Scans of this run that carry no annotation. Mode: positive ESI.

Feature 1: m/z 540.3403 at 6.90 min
117.0939 : 2 / 131.0741 : 2 / 175.1380 : 1 /
189.1146 : 1 / 205.1123 : 1 / 233.1812 : 1 /
242.2885 : 1 / 303.1416 : 1 / 313.2011 : 1 /
361.1866 : 2 / 362.1961 : 1 / 419.2322 : 1 /
477.2658 : 1 / 504.3294 : 8 / 504.8322 : 5 /
505.3315 : 2 / 511.3361 : 2 / 511.8382 : 1 /
535.3092 : 1 / 537.3423 : 1 / 538.3086 : 1 /
540.3393 : 100

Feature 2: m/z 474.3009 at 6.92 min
81.0744 : 3 / 95.0894 : 3 / 109.1043 : 2 /
121.1057 : 2 / 123.1208 : 2 / 131.0759 : 3 /
133.1036 : 2 / 135.1206 : 4 / 149.0992 : 3 /
149.1364 : 2 / 165.0947 : 19 / 166.0967 : 2 /
173.1375 : 2 / 177.0950 : 2 / 181.0855 : 2 /
191.1116 : 3 / 201.0112 : 3 / 201.0996 : 2 /
203.1085 : 2 / 205.1248 : 3 / 230.1227 : 2 /
231.1392 : 4 / 259.1414 : 2 / 438.2912 : 35 /
438.7935 : 16 / 439.2920 : 6 / 472.3200 : 2 /
474.3023 : 100

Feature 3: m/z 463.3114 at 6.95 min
81.0733 : 6 / 103.0784 : 12 / 105.0752 : 7 /
107.0882 : 9 / 109.1074 : 5 / 117.0922 : 5 /
131.0744 : 22 / 133.1056 : 8 / 135.1222 : 9 /
137.1353 : 6 / 149.1365 : 6 / 151.0800 : 100 /
152.0827 : 12 / 159.1209 : 6 / 161.1365 : 11 /
165.0952 : 33 / 165.1332 : 9 / 185.1401 : 5 /
189.1151 : 8 / 191.1093 : 7 / 205.1259 : 15 /
217.1315 : 6 / 232.1500 : 6 / 389.2562 : 7 /
460.3341 : 14 / 461.2729 : 13

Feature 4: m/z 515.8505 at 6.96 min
105.0764 : 18 / 117.0962 : 28 / 131.0757 : 21 /
175.1392 : 18 / 228.1423 : 22 / 274.1448 : 25 /
317.1592 : 20 / 433.2423 : 23 / 446.2359 : 14 /
482.3201 : 100 / 482.8173 : 48 / 483.3289 : 14 /
489.3278 : 50 / 489.8242 : 20 / 491.2816 : 18 /
492.2822 : 19 / 496.3019 : 15 / 499.3425 : 14 /
513.2744 : 33 / 513.3208 : 92 / 513.3512 : 83 /
514.2695 : 19 / 514.3237 : 32

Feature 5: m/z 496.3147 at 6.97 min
117.0571 : 1 / 117.0958 : 1 / 121.1063 : 1 /
124.0433 : 1 / 131.0768 : 1 / 155.0143 : 2 /
157.1248 : 1 / 165.0955 : 1 / 307.1540 : 1 /
331.1772 : 2 / 331.2216 : 1 / 355.1928 : 1 /
389.2133 : 1 / 447.2586 : 2 / 460.3051 : 2 /
460.8042 : 1 / 467.3155 : 3 / 467.8083 : 1 /
477.2999 : 1 / 479.3167 : 1 / 493.2961 : 2 /
494.3015 : 1 / 494.3579 : 1 / 496.3151 : 100

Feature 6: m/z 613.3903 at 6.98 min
85.0693 : 1 / 103.0803 : 3 / 117.0947 : 1 /
131.0742 : 16 / 132.0766 : 1 / 133.0903 : 1 /
159.1243 : 1 / 163.1116 : 1 / 175.1341 : 1 /
189.1160 : 3 / 201.1062 : 1 / 213.0420 : 1 /
230.1223 : 1 / 252.1494 : 1 / 259.1397 : 1 /
317.2076 : 1 / 319.2276 : 1 / 327.1759 : 2 /
441.3332 : 3 / 501.3093 : 1 / 577.3765 : 29 /
577.8818 : 19 / 578.3800 : 8 / 578.8841 : 2 /
609.3793 : 2 / 610.3760 : 2 / 611.3618 : 1 /
613.3891 : 100

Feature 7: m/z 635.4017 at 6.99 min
103.0797 : 2 / 117.0951 : 2 / 118.0952 : 1 /
131.0734 : 12 / 133.0893 : 1 / 133.1041 : 1 /
151.1140 : 1 / 163.1150 : 1 / 165.0928 : 1 /
175.1366 : 1 / 189.1165 : 2 / 255.1609 : 1 /
275.2050 : 1 / 277.2187 : 1 / 291.2343 : 1 /
305.1983 : 1 / 327.1813 : 1 / 353.2077 : 1 /
501.2996 : 1 / 570.3769 : 1 / 599.3925 : 20 /
599.8927 : 12 / 600.3953 : 9 / 600.8878 : 1 /
632.3964 : 2 / 632.4610 : 2 / 633.4048 : 4 /
635.4027 : 100

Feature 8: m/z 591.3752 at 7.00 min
99.0842 : 1 / 103.0790 : 3 / 115.0810 : 1 /
117.0975 : 1 / 125.1008 : 1 / 131.0737 : 13 /
176.1427 : 1 / 177.0964 : 1 / 189.1169 : 1 /
201.1000 : 2 / 230.1219 : 2 / 259.1421 : 1 /
277.2235 : 1 / 288.1651 : 1 / 401.3433 : 1 /
403.2329 : 1 / 413.3185 : 1 / 549.2578 : 1 /
555.2875 : 1 / 555.3646 : 26 / 555.8658 : 16 /
556.3690 : 6 / 556.8625 : 1 / 565.3499 : 1 /
588.3685 : 1 / 588.4001 : 2 / 589.3737 : 4 /
591.3746 : 100

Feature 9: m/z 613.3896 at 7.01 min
103.0784 : 2 / 117.0943 : 2 / 131.0740 : 11 /
132.0755 : 1 / 142.9424 : 1 / 149.1366 : 1 /
175.1377 : 1 / 189.1169 : 1 / 193.1184 : 1 /
230.1214 : 1 / 261.2256 : 1 / 279.2344 : 1 /
288.1608 : 1 / 297.2451 : 1 / 319.2226 : 1 /
371.2370 : 1 / 429.2847 : 1 / 435.2581 : 1 /
441.3341 : 2 / 577.3782 : 18 / 577.8759 : 13 /
578.3770 : 6 / 578.8848 : 2 / 610.3869 : 1 /
610.4658 : 1 / 611.3462 : 1 / 611.3864 : 1 /
613.3875 : 100

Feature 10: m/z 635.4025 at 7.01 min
87.0490 : 1 / 103.0794 : 1 / 109.1059 : 2 /
117.0958 : 2 / 131.0737 : 7 / 171.1059 : 1 /
175.1330 : 1 / 189.1149 : 2 / 261.2270 : 1 /
277.2156 : 1 / 293.2160 : 1 / 306.2835 : 1 /
307.2279 : 1 / 327.1797 : 1 / 353.2051 : 2 /
375.2486 : 1 / 421.2442 : 1 / 443.2599 : 1 /
537.3157 : 1 / 599.3345 : 1 / 599.3887 : 14 /
599.8934 : 10 / 600.3975 : 6 / 606.8889 : 1 /
632.4529 : 2 / 633.3961 : 3 / 633.4372 : 4 /
635.4012 : 100

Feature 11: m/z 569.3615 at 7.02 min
89.0625 : 1 / 95.0900 : 1 / 99.0835 : 1 /
103.0808 : 3 / 117.0961 : 1 / 131.0740 : 12 /
132.0791 : 1 / 135.1199 : 1 / 142.9420 : 4 /
175.1398 : 1 / 189.1105 : 1 / 201.1002 : 2 /
230.1212 : 2 / 242.2864 : 1 / 259.1434 : 2 /
391.3244 : 1 / 403.2363 : 1 / 504.3264 : 1 /
533.3533 : 25 / 533.8519 : 17 / 534.3569 : 4 /
535.3610 : 1 / 540.3657 : 1 / 566.3304 : 2 /
566.3787 : 1 / 567.2947 : 1 / 567.3476 : 1 /
569.3610 : 100

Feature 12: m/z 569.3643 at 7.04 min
103.0798 : 1 / 117.0965 : 3 / 121.1053 : 1 /
131.0740 : 5 / 142.9429 : 2 / 143.1121 : 1 /
145.1087 : 1 / 175.1387 : 1 / 189.1126 : 1 /
242.2874 : 1 / 259.1424 : 1 / 277.2170 : 1 /
327.1771 : 1 / 361.1965 : 1 / 391.3237 : 1 /
419.2277 : 1 / 533.3532 : 17 / 533.8538 : 9 /
534.3549 : 4 / 540.8617 : 1 / 541.3673 : 1 /
569.3624 : 100

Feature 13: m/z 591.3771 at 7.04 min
99.0839 : 1 / 103.0787 : 1 / 117.0961 : 2 /
131.0741 : 7 / 147.1205 : 1 / 151.0792 : 5 /
175.1382 : 2 / 191.1112 : 2 / 233.1800 : 1 /
259.1443 : 1 / 415.3582 : 1 / 480.3659 : 1 /
507.3148 : 1 / 526.3428 : 1 / 555.3643 : 15 /
555.8636 : 6 / 556.3627 : 2 / 562.3815 : 2 /
562.8675 : 1 / 588.3936 : 1 / 589.2875 : 1 /
589.4055 : 4 / 591.3750 : 100

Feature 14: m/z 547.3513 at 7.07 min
85.0680 : 1 / 87.0492 : 1 / 103.0437 : 1 /
103.0783 : 1 / 117.0953 : 3 / 131.0756 : 2 /
175.1382 : 1 / 236.0746 : 2 / 255.1584 : 1 /
371.2422 : 1 / 375.1966 : 1 / 389.2567 : 1 /
433.2403 : 1 / 505.3235 : 2 / 506.3185 : 1 /
511.3405 : 10 / 511.8417 : 6 / 512.3379 : 1 /
512.8302 : 1 / 518.3510 : 2 / 518.8438 : 1 /
544.3265 : 1 / 544.3668 : 1 / 545.3448 : 2 /
547.3489 : 100

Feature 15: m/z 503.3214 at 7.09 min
91.0583 : 1 / 122.0315 : 3 / 123.1226 : 1 /
130.0533 : 1 / 131.0747 : 6 / 157.1024 : 1 /
164.0413 : 2 / 201.0991 : 2 / 230.1188 : 2 /
259.1366 : 2 / 327.1791 : 1 / 385.2175 : 1 /
403.2303 : 1 / 433.2690 : 1 / 447.3005 : 1 /
451.2771 : 1 / 458.3097 : 1 / 467.2444 : 1 /
467.3102 : 42 / 467.8134 : 23 / 468.3109 : 7 /
468.8110 : 2 / 469.3076 : 1 / 500.3436 : 5 /
501.2766 : 1 / 501.3540 : 18 / 503.3217 : 100

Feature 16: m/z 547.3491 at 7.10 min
87.0482 : 1 / 97.0711 : 1 / 99.0852 : 1 /
103.0423 : 1 / 117.0941 : 2 / 131.0730 : 2 /
175.1355 : 1 / 184.0763 : 1 / 233.1783 : 1 /
236.0770 : 2 / 313.2006 : 1 / 317.1644 : 1 /
375.1998 : 1 / 389.2458 : 1 / 433.2431 : 2 /
447.2952 : 1 / 491.2850 : 1 / 505.3211 : 1 /
511.3359 : 4 / 511.8389 : 3 / 512.3420 : 1 /
518.3434 : 2 / 518.8491 : 2 / 523.3301 : 1 /
544.3711 : 1 / 545.3477 : 1 / 547.3481 : 100

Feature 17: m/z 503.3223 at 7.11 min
91.0609 : 2 / 117.0765 : 1 / 117.0944 : 3 /
121.1059 : 2 / 122.0311 : 6 / 129.0751 : 2 /
131.0740 : 6 / 133.1038 : 1 / 143.0890 : 1 /
145.1044 : 2 / 164.0410 : 2 / 165.0941 : 1 /
174.0951 : 2 / 175.1364 : 2 / 181.0858 : 1 /
313.2107 : 1 / 403.2345 : 1 / 447.2952 : 2 /
461.2693 : 1 / 467.2400 : 1 / 467.3123 : 47 /
467.8137 : 29 / 468.3130 : 8 / 468.8156 : 1 /
487.3185 : 1 / 500.3416 : 4 / 501.3557 : 13 /
503.3225 : 100

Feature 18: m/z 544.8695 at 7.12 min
103.0432 : 28 / 117.0953 : 52 / 131.0758 : 36 /
133.0871 : 15 / 175.1367 : 38 / 186.1289 : 10 /
233.1740 : 16 / 236.0781 : 28 / 255.1556 : 12 /
317.1595 : 20 / 331.2086 : 14 / 371.2413 : 18 /
375.2041 : 37 / 389.2567 : 12 / 433.2474 : 39 /
491.2795 : 11 / 492.2916 : 12 / 505.3214 : 27 /
506.3323 : 11 / 511.3389 : 100 / 511.8389 : 50 /
512.3323 : 11 / 518.3463 : 44 / 518.8474 : 18 /
541.3443 : 20 / 541.8505 : 42 / 542.3473 : 21 /
543.3132 : 29

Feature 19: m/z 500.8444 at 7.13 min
107.0899 : 3 / 117.0945 : 5 / 122.0288 : 5 /
131.0740 : 19 / 173.1325 : 3 / 194.1100 : 3 /
195.0069 : 3 / 201.0985 : 4 / 223.1307 : 3 /
230.1224 : 7 / 313.1988 : 4 / 385.2255 : 4 /
389.2435 : 3 / 433.2104 : 3 / 443.2545 : 2 /
447.2982 : 3 / 461.2718 : 3 / 467.2074 : 3 /
467.3111 : 100 / 467.8112 : 49 / 468.3151 : 12 /
468.8164 : 3 / 469.3098 : 3 / 497.8205 : 4 /
498.3212 : 9 / 499.2856 : 6

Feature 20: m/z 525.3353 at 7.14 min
99.0846 : 2 / 104.1118 : 2 / 117.0948 : 4 /
131.0731 : 3 / 142.9408 : 2 / 175.1366 : 2 /
184.0767 : 10 / 185.0842 : 1 / 201.1018 : 2 /
313.2045 : 1 / 341.3092 : 1 / 389.2041 : 1 /
455.3344 : 2 / 487.3212 : 1 / 489.3255 : 5 /
489.8246 : 2 / 490.3266 : 2 / 496.3328 : 4 /
496.8372 : 2 / 505.3422 : 2 / 523.3511 : 1 /
525.3351 : 100

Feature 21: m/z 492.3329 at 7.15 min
98.9898 : 31 / 103.0797 : 21 / 107.0898 : 29 /
121.1049 : 27 / 131.0744 : 100 / 132.0792 : 25 /
145.1035 : 22 / 155.0143 : 86 / 173.0264 : 22 /
177.0961 : 23 / 385.2236 : 27 / 403.2305 : 22 /
447.2532 : 23 / 449.3183 : 20 / 477.2980 : 19 /
487.3291 : 20 / 489.3078 : 29 / 490.3358 : 26

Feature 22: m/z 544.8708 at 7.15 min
87.0486 : 25 / 103.0446 : 28 / 117.0950 : 57 /
131.0739 : 24 / 175.1367 : 48 / 236.0781 : 40 /
255.1609 : 21 / 331.2065 : 18 / 375.2000 : 42 /
433.2410 : 20 / 487.2834 : 21 / 491.2864 : 19 /
505.3277 : 29 / 511.3368 : 100 / 511.8365 : 31 /
512.3397 : 29 / 518.3439 : 71 / 519.3428 : 24 /
523.3341 : 27 / 541.3574 : 25 / 541.8497 : 46 /
542.3569 : 18 / 543.3041 : 25

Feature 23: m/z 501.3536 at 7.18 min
87.0481 : 2 / 117.0940 : 2 / 124.0444 : 1 /
131.0737 : 2 / 143.0924 : 1 / 145.1046 : 1 /
149.1325 : 1 / 181.0846 : 1 / 194.1109 : 1 /
230.1111 : 1 / 467.3134 : 16 / 467.8111 : 9 /
468.3118 : 3 / 469.3002 : 1 / 484.3493 : 1 /
498.3278 : 3 / 499.2798 : 3 / 499.3353 : 8 /
499.3742 : 9 / 501.3564 : 100

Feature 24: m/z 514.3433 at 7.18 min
95.0910 : 25 / 115.0829 : 20 / 117.0950 : 23 /
133.0916 : 21 / 145.0914 : 61 / 155.0149 : 22 /
226.1075 : 19 / 251.0304 : 28 / 313.2120 : 24 /
331.1757 : 50 / 371.2047 : 19 / 389.2148 : 34 /
447.2564 : 89 / 448.2630 : 23 / 497.3217 : 22 /
505.2985 : 56 / 511.3050 : 100 / 511.8124 : 22 /
512.3078 : 36

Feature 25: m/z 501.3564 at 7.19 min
99.0856 : 1 / 108.0892 : 1 / 117.0932 : 1 /
122.0312 : 1 / 131.0754 : 4 / 467.3123 : 14 /
467.8088 : 9 / 468.3185 : 1 / 498.3276 : 2 /
498.3721 : 1 / 499.3425 : 7 / 499.3798 : 7 /
501.3580 : 100

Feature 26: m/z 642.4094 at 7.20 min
95.0884 : 1 / 103.0804 : 3 / 111.1210 : 1 /
117.0944 : 2 / 131.0745 : 13 / 132.0779 : 2 /
141.0222 : 1 / 165.0942 : 33 / 166.0981 : 2 /
175.1366 : 1 / 189.1185 : 1 / 199.0267 : 3 /
205.1292 : 2 / 277.2235 : 1 / 279.2401 : 2 /
341.1342 : 2 / 429.3718 : 2 / 469.2701 : 1 /
469.3683 : 47 / 470.3703 : 11 / 471.3832 : 1 /
606.3981 : 17 / 606.9020 : 15 / 607.3989 : 5 /
607.9015 : 3 / 627.3916 : 1 / 639.4830 : 2 /
642.4098 : 100

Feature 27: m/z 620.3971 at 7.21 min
81.0375 : 1 / 99.0837 : 1 / 103.0784 : 1 /
117.0957 : 1 / 131.0736 : 13 / 132.0764 : 1 /
159.1204 : 2 / 165.0936 : 4 / 175.1377 : 2 /
222.1386 : 1 / 230.1230 : 1 / 259.1429 : 1 /
277.2191 : 1 / 288.1680 : 1 / 327.1829 : 2 /
333.1877 : 1 / 353.2025 : 4 / 371.2097 : 2 /
403.2304 : 1 / 555.8723 : 1 / 584.3855 : 20 /
584.8877 : 15 / 585.3889 : 7 / 585.9030 : 1 /
617.4003 : 4 / 618.4086 : 2 / 618.4531 : 1 /
620.3964 : 100

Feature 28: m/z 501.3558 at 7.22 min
107.0879 : 1 / 117.0956 : 3 / 131.0736 : 3 /
143.0919 : 2 / 389.2395 : 1 / 433.1978 : 1 /
467.3114 : 17 / 467.8156 : 12 / 468.3159 : 2 /
498.3180 : 1 / 498.3677 : 2 / 499.2745 : 1 /
499.3419 : 11 / 499.3784 : 8 / 501.3569 : 100

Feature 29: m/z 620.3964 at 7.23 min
103.0791 : 2 / 117.0953 : 2 / 131.0734 : 9 /
133.0928 : 1 / 165.0956 : 4 / 175.1366 : 2 /
201.0912 : 1 / 233.1742 : 1 / 259.1425 : 2 /
353.2020 : 3 / 371.2153 : 3 / 555.3649 : 1 /
584.3063 : 1 / 584.3889 : 15 / 584.8868 : 12 /
585.3925 : 4 / 585.8995 : 1 / 591.8920 : 1 /
617.3868 : 3 / 618.4416 : 2 / 620.3956 : 100

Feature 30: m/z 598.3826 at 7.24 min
98.9875 : 1 / 103.0432 : 1 / 103.0796 : 1 /
117.0928 : 1 / 125.1016 : 1 / 131.0747 : 8 /
175.1404 : 2 / 189.1143 : 2 / 193.1129 : 1 /
230.1188 : 1 / 233.1744 : 1 / 279.2367 : 2 /
462.2707 : 1 / 562.3719 : 20 / 562.8743 : 10 /
563.3687 : 4 / 569.3789 : 1 / 569.8973 : 1 /
593.3463 : 1 / 595.3468 : 1 / 596.3928 : 1 /
598.3817 : 100

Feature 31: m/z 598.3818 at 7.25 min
103.0786 : 2 / 115.0799 : 1 / 117.0937 : 3 /
131.0736 : 5 / 149.1024 : 1 / 149.1342 : 1 /
155.0341 : 1 / 175.1375 : 2 / 189.1190 : 1 /
230.1273 : 1 / 255.1571 : 1 / 261.2213 : 1 /
279.2378 : 1 / 291.2205 : 1 / 403.3581 : 1 /
462.2698 : 1 / 562.3073 : 1 / 562.3687 : 12 /
562.8694 : 7 / 563.3708 : 3 / 564.3674 : 1 /
595.3173 : 1 / 595.3561 : 1 / 598.3807 : 100

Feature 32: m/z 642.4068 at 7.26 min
87.0490 : 1 / 99.0836 : 1 / 103.0434 : 2 /
117.0942 : 4 / 131.0739 : 4 / 165.0943 : 15 /
166.1004 : 2 / 175.1376 : 3 / 189.1170 : 1 /
199.0254 : 1 / 233.1763 : 2 / 277.2181 : 1 /
279.2338 : 1 / 313.2026 : 1 / 341.1290 : 1 /
365.1893 : 1 / 430.3764 : 1 / 469.3668 : 22 /
470.3697 : 6 / 507.2787 : 1 / 606.3922 : 6 /
606.8973 : 3 / 607.3846 : 2 / 613.4029 : 3 /
613.9131 : 1 / 623.3483 : 1 / 639.4099 : 1 /
642.4066 : 100

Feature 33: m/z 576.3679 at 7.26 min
103.0426 : 1 / 103.0781 : 1 / 117.0959 : 2 /
131.0553 : 1 / 131.0737 : 6 / 132.0789 : 1 /
135.1192 : 1 / 157.1042 : 1 / 175.1360 : 1 /
259.1399 : 2 / 540.3586 : 13 / 540.8576 : 13 /
541.3583 : 5 / 547.3640 : 1 / 547.8669 : 2 /
573.3604 : 2 / 573.4081 : 1 / 574.3511 : 1 /
576.3687 : 100

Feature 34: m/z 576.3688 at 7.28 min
103.0418 : 1 / 103.0787 : 2 / 117.0939 : 3 /
121.1043 : 1 / 131.0729 : 6 / 132.0809 : 1 /
175.1367 : 2 / 230.1164 : 1 / 233.1770 : 1 /
277.2190 : 1 / 491.2894 : 1 / 540.3581 : 13 /
540.8575 : 7 / 541.3610 : 4 / 547.8701 : 2 /
573.3627 : 2 / 573.4166 : 1 / 576.3677 : 100

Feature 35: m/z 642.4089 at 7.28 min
105.0722 : 1 / 117.0958 : 4 / 131.0726 : 3 /
165.0947 : 8 / 166.0987 : 1 / 175.1359 : 4 /
199.0281 : 1 / 233.1802 : 1 / 255.1593 : 1 /
333.1519 : 1 / 341.1261 : 1 / 346.2759 : 1 /
391.1975 : 1 / 429.3785 : 1 / 465.3684 : 2 /
469.3670 : 16 / 470.3676 : 3 / 557.2814 : 1 /
565.3134 : 1 / 566.3290 : 1 / 606.3998 : 6 /
606.8893 : 2 / 607.3950 : 2 / 613.4112 : 4 /
613.9064 : 2 / 623.3602 : 1 / 627.3847 : 2 /
642.4075 : 100

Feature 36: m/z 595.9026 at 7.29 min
99.0857 : 11 / 103.0423 : 17 / 117.0954 : 82 /
131.0732 : 43 / 133.0869 : 17 / 147.0676 : 12 /
157.1268 : 25 / 175.1370 : 29 / 233.1751 : 18 /
255.1549 : 13 / 361.1857 : 26 / 389.2519 : 11 /
419.2278 : 23 / 462.2684 : 15 / 477.2648 : 13 /
488.3112 : 13 / 535.3109 : 12 / 562.3721 : 100 /
562.8758 : 40 / 563.3755 : 21 / 569.3804 : 39 /
569.8845 : 18 / 570.3854 : 12 / 592.3911 : 25 /
592.8884 : 22 / 593.3555 : 29 / 594.3412 : 34

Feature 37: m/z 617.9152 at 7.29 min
99.0832 : 12 / 103.0424 : 21 / 117.0948 : 51 /
131.0738 : 31 / 135.1160 : 15 / 149.1321 : 11 /
157.1084 : 14 / 165.0912 : 14 / 175.1365 : 69 /
217.1606 : 10 / 233.1764 : 30 / 277.2180 : 14 /
293.1791 : 13 / 313.2053 : 11 / 405.2051 : 12 /
429.2883 : 14 / 584.3817 : 100 / 584.8817 : 57 /
585.3904 : 17 / 591.3879 : 17 / 591.8976 : 14 /
614.3983 : 34 / 614.8904 : 15 / 615.3231 : 11 /
615.3876 : 32 / 616.4094 : 14

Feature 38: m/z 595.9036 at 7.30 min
87.0500 : 23 / 99.0853 : 24 / 103.0432 : 34 /
108.0910 : 18 / 117.0945 : 60 / 131.0737 : 42 /
142.9427 : 19 / 155.0393 : 19 / 157.1082 : 19 /
165.0920 : 19 / 175.1362 : 94 / 233.1782 : 35 /
234.1851 : 18 / 255.1610 : 19 / 291.2255 : 18 /
303.1399 : 27 / 313.1988 : 34 / 361.1836 : 26 /
419.2304 : 27 / 477.2646 : 27 / 535.3136 : 23 /
562.3681 : 93 / 562.8726 : 100 / 563.3738 : 51 /
569.3770 : 92 / 592.3980 : 19 / 593.3596 : 51 /
594.3565 : 18

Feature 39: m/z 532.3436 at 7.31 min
117.0952 : 2 / 131.0744 : 5 / 175.1355 : 3 /
230.1241 : 2 / 233.1768 : 2 / 291.2190 : 1 /
447.2962 : 3 / 487.3184 : 2 / 496.2710 : 1 /
496.3347 : 38 / 496.8317 : 23 / 497.3355 : 11 /
505.3333 : 1 / 532.3428 : 100

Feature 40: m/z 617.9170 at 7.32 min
99.0833 : 26 / 103.0442 : 41 / 105.0743 : 33 /
117.0979 : 59 / 131.0750 : 39 / 133.0893 : 37 /
157.1256 : 48 / 163.1003 : 46 / 175.1377 : 100 /
189.1723 : 26 / 255.1599 : 36 / 347.1704 : 49 /
405.2098 : 40 / 429.2762 : 26 / 447.2923 : 33 /
463.2550 : 31 / 521.2930 : 48 / 557.3654 : 26 /
584.3330 : 30 / 584.3867 : 80 / 584.8861 : 86 /
585.3890 : 27 / 591.3895 : 58 / 591.8862 : 54 /
614.4144 : 78 / 614.9052 : 32 / 615.4174 : 58 /
616.3575 : 27

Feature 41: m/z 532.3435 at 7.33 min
103.0769 : 1 / 117.0955 : 2 / 131.0740 : 6 /
175.1338 : 1 / 189.1177 : 1 / 223.1324 : 1 /
230.1181 : 2 / 313.2074 : 1 / 327.1757 : 1 /
389.2596 : 1 / 447.2957 : 1 / 461.2719 : 2 /
467.3068 : 2 / 496.3324 : 48 / 496.7829 : 1 /
496.8339 : 25 / 497.3353 : 8 / 497.8429 : 4 /
505.3259 : 2 / 532.3428 : 100

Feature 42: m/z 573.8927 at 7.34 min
87.0491 : 26 / 99.0839 : 38 / 103.0441 : 66 /
117.0956 : 93 / 131.0726 : 41 / 135.1196 : 19 /
157.1264 : 29 / 175.1378 : 100 / 233.1774 : 62 /
275.2032 : 20 / 313.2016 : 18 / 317.1635 : 19 /
375.2042 : 61 / 389.2531 : 30 / 433.2373 : 40 /
491.2850 : 49 / 540.3590 : 97 / 540.8232 : 17 /
540.8633 : 68 / 541.3615 : 18 / 547.3660 : 72 /
547.8679 : 75 / 549.3312 : 28 / 572.3410 : 26

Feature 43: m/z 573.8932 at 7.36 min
103.0427 : 64 / 115.0798 : 18 / 117.0958 : 85 /
131.0757 : 30 / 142.9425 : 20 / 157.1070 : 27 /
157.1228 : 22 / 161.0851 : 20 / 175.1355 : 32 /
186.1249 : 19 / 233.1771 : 19 / 291.2357 : 21 /
313.2046 : 38 / 317.1566 : 20 / 371.2397 : 22 /
375.2021 : 42 / 433.2440 : 34 / 447.2933 : 18 /
487.3329 : 22 / 516.3499 : 18 / 540.3583 : 64 /
540.8598 : 29 / 547.3693 : 100 / 547.8770 : 36 /
549.3253 : 38 / 550.3320 : 21 / 570.8716 : 36 /
571.3937 : 23

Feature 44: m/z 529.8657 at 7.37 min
117.0979 : 4 / 131.0748 : 11 / 132.0766 : 5 /
142.9433 : 12 / 175.1361 : 4 / 230.1223 : 4 /
259.1425 : 8 / 345.1990 : 3 / 496.3351 : 100 /
496.8337 : 47 / 497.3376 : 15 / 526.3446 : 4 /
527.3453 : 3 / 528.2798 : 4

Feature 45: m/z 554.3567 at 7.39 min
87.0477 : 2 / 105.0735 : 3 / 117.0955 : 4 /
131.0732 : 4 / 142.9440 : 2 / 313.1998 : 1 /
331.1707 : 2 / 518.3458 : 6 / 518.8533 : 1 /
525.3461 : 3 / 525.8529 : 3 / 554.3566 : 100

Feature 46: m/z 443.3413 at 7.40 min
133.1070 : 6 / 135.1210 : 5 / 151.0809 : 7 /
165.0949 : 26 / 247.2155 : 5 / 443.3366 : 100

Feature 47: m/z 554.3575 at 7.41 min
81.0364 : 1 / 87.0506 : 2 / 95.0891 : 1 /
117.0960 : 2 / 131.0772 : 2 / 142.9418 : 1 /
175.1402 : 2 / 233.1878 : 1 / 327.1811 : 2 /
389.2185 : 1 / 447.2529 : 1 / 505.3224 : 1 /
518.3520 : 2 / 518.8442 : 3 / 519.3644 : 1 /
525.3497 : 6 / 525.8578 : 3 / 554.3559 : 100

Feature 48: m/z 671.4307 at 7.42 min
103.0444 : 2 / 103.0795 : 2 / 115.0793 : 2 /
117.0966 : 4 / 131.0742 : 14 / 132.0775 : 3 /
189.1162 : 2 / 201.1085 : 2 / 277.2153 : 2 /
635.3643 : 2 / 635.4186 : 19 / 635.9237 : 15 /
636.4219 : 7 / 636.9246 : 2 / 671.4298 : 100

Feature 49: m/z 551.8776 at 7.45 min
99.0852 : 16 / 117.0573 : 20 / 117.0946 : 38 /
131.0735 : 23 / 142.9387 : 15 / 175.1380 : 18 /
215.1808 : 16 / 233.1842 : 19 / 313.1687 : 19 /
313.1988 : 19 / 331.1759 : 21 / 389.2169 : 33 /
447.2594 : 22 / 505.2928 : 32 / 518.3445 : 25 /
518.8371 : 21 / 525.3539 : 100 / 525.8507 : 76 /
526.3645 : 17 / 549.3879 : 17

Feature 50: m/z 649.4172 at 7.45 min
103.0775 : 2 / 117.0965 : 3 / 131.0737 : 14 /
189.1151 : 2 / 190.9554 : 2 / 193.1182 : 2 /
263.2036 : 1 / 470.3703 : 2 / 613.4081 : 17 /
613.9079 : 8 / 614.4143 : 6 / 614.9142 : 1 /
629.4097 : 2 / 646.4276 : 3 / 647.3627 : 1 /
647.4407 : 5 / 649.4170 : 100

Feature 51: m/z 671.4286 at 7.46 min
103.0802 : 4 / 117.0949 : 5 / 131.0735 : 13 /
175.1338 : 2 / 189.1172 : 3 / 279.2364 : 2 /
313.2041 : 3 / 337.2299 : 2 / 635.4166 : 10 /
635.9196 : 10 / 636.4239 : 4 / 642.9146 : 2 /
668.5232 : 2 / 671.4297 : 100

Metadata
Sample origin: Mus musculus
Acquired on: impact
Study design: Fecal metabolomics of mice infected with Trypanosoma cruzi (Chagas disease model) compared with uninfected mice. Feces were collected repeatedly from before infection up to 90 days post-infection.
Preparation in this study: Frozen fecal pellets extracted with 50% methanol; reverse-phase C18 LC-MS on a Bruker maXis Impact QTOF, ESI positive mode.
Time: day 14 post-infection
Health: healthy
Treatment: uninfected control
Material: feces
Infection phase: post
Latitude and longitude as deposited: 32.84 N, 117.26 W
Method: LC-MS C18 positive ESI, maXis Impact
Extract: 50% methanol
